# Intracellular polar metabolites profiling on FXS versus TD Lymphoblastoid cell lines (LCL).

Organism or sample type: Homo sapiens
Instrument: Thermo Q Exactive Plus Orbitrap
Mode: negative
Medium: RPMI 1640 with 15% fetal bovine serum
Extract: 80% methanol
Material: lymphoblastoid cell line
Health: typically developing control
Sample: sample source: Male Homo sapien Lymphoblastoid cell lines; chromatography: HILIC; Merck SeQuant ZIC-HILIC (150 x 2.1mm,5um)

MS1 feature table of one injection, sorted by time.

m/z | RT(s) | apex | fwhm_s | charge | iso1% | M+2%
216.915 | 570 | 1.6e5 | 19 | - | - | -
97.434 | 570 | 1.5e5 | 13 | - | - | -
308.058 | 570 | 1.5e5 | 17 | 1 | 9 | 4
96.506 | 570 | 1.2e5 | 10 | - | - | -
257.240 | 570 | 9.5e4 | 21 | - | - | -
227.092 | 570 | 7.8e4 | 4 | - | - | -
330.880 | 570 | 7.1e4 | 14 | - | - | -
303.233 | 570 | 6.5e4 | 27 | - | - | -
243.062 | 570 | 5.7e4 | 19 | - | - | -
357.000 | 570 | 3.6e5 | 9 | 1 | 5 | 3
322.045 | 570 | 5.0e4 | 10 | - | - | -
87.044 | 571 | 3.7e5 | 82 | - | - | -
198.917 | 571 | 1.7e5 | 16 | - | - | -
436.828 | 571 | 1.4e5 | 15 | - | - | -
241.012 | 571 | 1.3e5 | 13 | - | - | -
338.989 | 571 | 1.1e5 | 13 | - | - | -
241.002 | 571 | 9.6e4 | 13 | - | - | -
224.094 | 571 | 8.8e4 | 4 | - | - | -
229.084 | 571 | 7.7e4 | 4 | - | - | -
255.223 | 571 | 7.0e4 | 4 | - | - | -
554.779 | 571 | 6.3e4 | 10 | - | - | -
382.550 | 571 | 5.9e4 | 4 | - | - | -
285.271 | 571 | 4.9e4 | 40 | - | - | -
634.746 | 572 | 5.0e4 | 14 | 1 | 18 | -
87.007 | 573 | 4.0e5 | 26 | - | - | -
78.965 | 573 | 1.6e5 | 13 | - | - | -
514.826 | 573 | 7.6e4 | 17 | - | - | -
254.221 | 573 | 6.5e4 | 4 | - | - | -
434.865 | 573 | 5.7e4 | 16 | - | - | -
378.982 | 573 | 5.2e4 | 4 | - | - | -
645.741 | 573 | 5.1e4 | 4 | - | - | -
389.177 | 573 | 4.6e4 | 4 | - | - | -
534.806 | 573 | 8.2e4 | 16 | - | - | -
277.033 | 574 | 3.0e5 | 10 | - | - | -
133.007 | 574 | 2.4e5 | 9 | - | - | -
176.920 | 574 | 9.4e4 | 6 | - | - | -
295.228 | 574 | 7.8e4 | 9 | - | - | -
432.857 | 574 | 6.1e4 | 13 | - | - | -
632.769 | 574 | 5.3e4 | 13 | - | - | -
421.005 | 574 | 4.8e4 | 4 | - | - | -
108.019 | 576 | 4.6e5 | 4 | - | - | -
75.007 | 576 | 4.3e5 | 52 | - | - | -
81.044 | 576 | 3.2e5 | 7 | - | - | -
94.029 | 576 | 2.4e5 | 193 | - | - | -
173.082 | 576 | 1.9e5 | 75 | - | - | -
182.996 | 576 | 1.7e5 | 11 | - | - | -
123.019 | 576 | 1.5e5 | 6 | - | - | -
232.084 | 576 | 5.7e4 | 7 | - | - | -
157.051 | 577 | 4.0e5 | 6 | - | - | -
171.067 | 577 | 4.0e5 | 6 | - | - | -
72.992 | 577 | 1.4e5 | 13 | - | - | -
416.843 | 577 | 1.1e5 | 14 | - | - | -
229.084 | 577 | 5.3e4 | 4 | - | - | -
231.100 | 577 | 4.7e4 | 4 | - | - | -
299.015 | 577 | 4.5e4 | 8 | - | - | -
243.044 | 577 | 4.5e4 | 17 | - | - | -
546.778 | 577 | 4.4e4 | 3 | - | - | -
504.011 | 577 | 4.3e4 | 4 | - | - | -
274.026 | 577 | 5.1e4 | 9 | - | - | -
275.022 | 578 | 2.4e5 | 7 | 1 | 17 | -
230.991 | 578 | 2.2e5 | 10 | - | - | -
140.976 | 578 | 1.0e5 | 7 | - | - | -
194.973 | 578 | 8.3e4 | 7 | - | - | -
194.917 | 578 | 6.5e4 | 6 | - | - | -
235.170 | 578 | 6.2e4 | 4 | - | - | -
167.107 | 578 | 6.1e4 | 10 | - | - | -
240.072 | 578 | 5.2e4 | 4 | - | - | -
266.968 | 580 | 4.5e5 | 11 | - | - | -
215.033 | 580 | 1.2e5 | 10 | - | - | -
103.998 | 580 | 1.2e5 | 160 | - | - | -
136.961 | 580 | 1.2e5 | 16 | - | - | -
141.018 | 580 | 7.2e4 | 10 | - | - | -
238.977 | 580 | 6.7e4 | 11 | - | - | -
155.070 | 580 | 6.3e4 | 9 | - | - | -
127.014 | 580 | 4.6e4 | 6 | - | - | -
101.034 | 580 | 4.6e4 | 6 | - | - | -
143.034 | 581 | 1.3e5 | 11 | - | - | -
138.019 | 581 | 1.0e5 | 19 | - | - | -
199.097 | 581 | 7.0e4 | 77 | - | - | -
115.058 | 581 | 6.9e4 | 9 | - | - | -
137.023 | 581 | 6.8e4 | 49 | - | - | -
252.101 | 581 | 5.2e4 | 4 | - | - | -
198.917 | 581 | 4.8e4 | 6 | - | - | -
96.959 | 583 | 3.5e5 | 9 | - | - | -
96.978 | 583 | 2.3e5 | 7 | - | - | -
224.005 | 583 | 9.3e4 | 9 | - | - | -
123.021 | 583 | 8.3e4 | 23 | - | - | -
150.979 | 583 | 8.3e4 | 10 | - | - | -
131.045 | 583 | 7.4e4 | 17 | - | - | -
125.899 | 583 | 7.3e4 | 17 | - | - | -
96.955 | 583 | 7.0e4 | 10 | - | - | -
200.986 | 583 | 5.7e4 | 9 | - | - | -
156.110 | 583 | 5.5e4 | 6 | - | - | -
126.055 | 583 | 4.3e4 | 14 | - | - | -
136.948 | 584 | 3.0e5 | 37 | - | - | -
152.926 | 584 | 8.8e4 | 20 | - | - | -
124.028 | 584 | 6.6e4 | 14 | - | - | -
530.960 | 584 | 4.8e4 | 13 | - | - | -
286.478 | 586 | 2.3e5 | 10 | - | - | -
297.153 | 586 | 1.1e5 | 81 | - | - | -
282.462 | 586 | 4.3e4 | 7 | - | - | -
252.491 | 586 | 1.1e5 | 12 | - | - | -
281.464 | 586 | 5.0e4 | 13 | - | - | -
74.992 | 587 | 2.5e5 | 151 | - | - | -
723.913 | 587 | 1.8e5 | 16 | 1 | 32 | 23
603.967 | 587 | 1.6e5 | 13 | 1 | 15 | 5
170.996 | 587 | 1.6e5 | 71 | - | - | -
213.015 | 587 | 6.1e4 | 57 | - | - | -
573.964 | 587 | 3.0e5 | 13 | 1 | 27 | -
563.935 | 587 | 5.9e4 | 14 | 1 | 25 | 41
395.130 | 587 | 5.3e4 | 56 | 1 | 18 | -
91.029 | 589 | 3.4e5 | 6 | - | - | -
90.970 | 589 | 2.4e5 | 96 | - | - | -
516.973 | 589 | 1.8e5 | 9 | 2 | 46 | -
312.464 | 589 | 1.3e5 | 10 | - | - | -
138.066 | 589 | 1.0e5 | 11 | - | - | -
122.029 | 589 | 9.4e4 | 11 | - | - | -
199.062 | 589 | 6.0e4 | 14 | - | - | -
146.060 | 589 | 5.6e4 | 205 | - | - | -
387.010 | 589 | 5.6e4 | 13 | - | - | -
169.051 | 589 | 5.6e4 | 12 | - | - | -
104.024 | 589 | 5.3e4 | 7 | - | - | -
136.039 | 589 | 4.8e4 | 20 | - | - | -
392.904 | 589 | 4.2e4 | 13 | - | - | -
243.100 | 589 | 5.7e4 | 6 | - | - | -
239.105 | 589 | 4.9e4 | 14 | - | - | -
131.035 | 590 | 4.3e5 | 6 | - | - | -
96.959 | 590 | 3.8e5 | 4 | - | - | -
122.035 | 590 | 3.2e5 | 11 | - | - | -
289.033 | 590 | 1.9e5 | 14 | 1 | 7 | -
264.474 | 590 | 1.7e5 | 10 | 2 | 17 | -
149.008 | 590 | 1.0e5 | 16 | - | - | -
409.146 | 590 | 9.5e4 | 59 | - | - | -
200.094 | 590 | 8.9e4 | 19 | - | - | -
96.980 | 590 | 7.5e4 | 17 | - | - | -
326.188 | 590 | 7.2e4 | 59 | - | - | -
203.093 | 590 | 6.1e4 | 16 | - | - | -
164.082 | 590 | 6.0e4 | 17 | - | - | -
102.987 | 590 | 4.6e4 | 10 | - | - | -
286.979 | 590 | 4.3e4 | 11 | - | - | -
535.038 | 590 | 3.2e5 | 11 | - | - | -
575.962 | 590 | 4.9e4 | 14 | - | - | -
423.162 | 591 | 1.6e5 | 51 | - | - | -
319.044 | 591 | 7.9e4 | 29 | - | - | -
259.013 | 592 | 1.3e5 | 11 | - | - | -
73.028 | 593 | 3.3e5 | 4 | - | - | -
138.066 | 593 | 1.3e5 | 9 | - | - | -
536.041 | 593 | 5.4e4 | 12 | 1 | 36 | -
91.029 | 594 | 4.4e5 | 9 | - | - | -
136.051 | 594 | 3.7e5 | 25 | - | - | -
135.049 | 594 | 2.8e5 | 14 | - | - | -
198.078 | 594 | 1.7e5 | 20 | - | - | -
119.024 | 594 | 1.6e5 | 14 | - | - | -
190.073 | 594 | 1.5e5 | 13 | - | - | -
160.051 | 594 | 1.3e5 | 16 | - | - | -
146.035 | 594 | 1.3e5 | 14 | - | - | -
184.062 | 594 | 1.2e5 | 20 | - | - | -
201.078 | 594 | 1.2e5 | 20 | - | - | -
188.057 | 594 | 1.2e5 | 12 | - | - | -
146.054 | 594 | 1.1e5 | 10 | - | - | -
216.089 | 594 | 1.1e5 | 16 | - | - | -
200.057 | 594 | 1.1e5 | 7 | - | - | -
108.055 | 594 | 1.1e5 | 17 | - | - | -
210.078 | 594 | 1.0e5 | 13 | - | - | -
135.030 | 594 | 1.0e5 | 22 | - | - | -
133.040 | 594 | 1.0e5 | 20 | - | - | -
213.089 | 594 | 1.0e5 | 13 | - | - | -
158.046 | 594 | 9.8e4 | 22 | - | - | -
211.073 | 594 | 8.5e4 | 6 | - | - | -
196.062 | 594 | 8.4e4 | 17 | - | - | -
174.078 | 594 | 7.9e4 | 23 | - | - | -
205.073 | 594 | 7.1e4 | 10 | - | - | -
191.057 | 594 | 6.9e4 | 17 | - | - | -
241.084 | 594 | 6.7e4 | 10 | - | - | -
212.094 | 594 | 6.4e4 | 22 | - | - | -
119.060 | 594 | 6.3e4 | 17 | - | - | -
96.055 | 594 | 6.2e4 | 20 | - | - | -
237.089 | 594 | 6.0e4 | 14 | - | - | -
229.084 | 594 | 5.8e4 | 6 | - | - | -
230.105 | 594 | 5.6e4 | 16 | - | - | -
232.084 | 594 | 5.5e4 | 9 | - | - | -
144.019 | 594 | 5.5e4 | 6 | - | - | -
177.041 | 594 | 5.4e4 | 12 | - | - | -
151.050 | 594 | 5.3e4 | 13 | - | - | -
230.068 | 594 | 5.3e4 | 10 | - | - | -
165.041 | 594 | 5.2e4 | 10 | - | - | -
157.116 | 594 | 4.9e4 | 10 | - | - | -
323.029 | 595 | 5.1e4 | 14 | - | - | -
152.985 | 596 | 4.2e5 | 13 | - | - | -
282.021 | 596 | 2.3e5 | 9 | - | - | -
192.990 | 596 | 5.7e4 | 25 | - | - | -
127.039 | 596 | 5.5e4 | 41 | - | - | -
139.006 | 596 | 5.1e4 | 20 | - | - | -
156.066 | 596 | 4.9e4 | 45 | - | - | -
178.061 | 597 | 6.4e4 | 17 | - | - | -
265.148 | 597 | 5.3e4 | 65 | 1 | 12 | -
567.053 | 597 | 4.5e5 | 13 | 1 | 14 | 2
500.973 | 599 | 9.1e4 | 10 | 1 | 11 | -
124.006 | 599 | 6.7e4 | 26 | - | - | -
141.128 | 599 | 5.5e4 | 10 | - | - | -
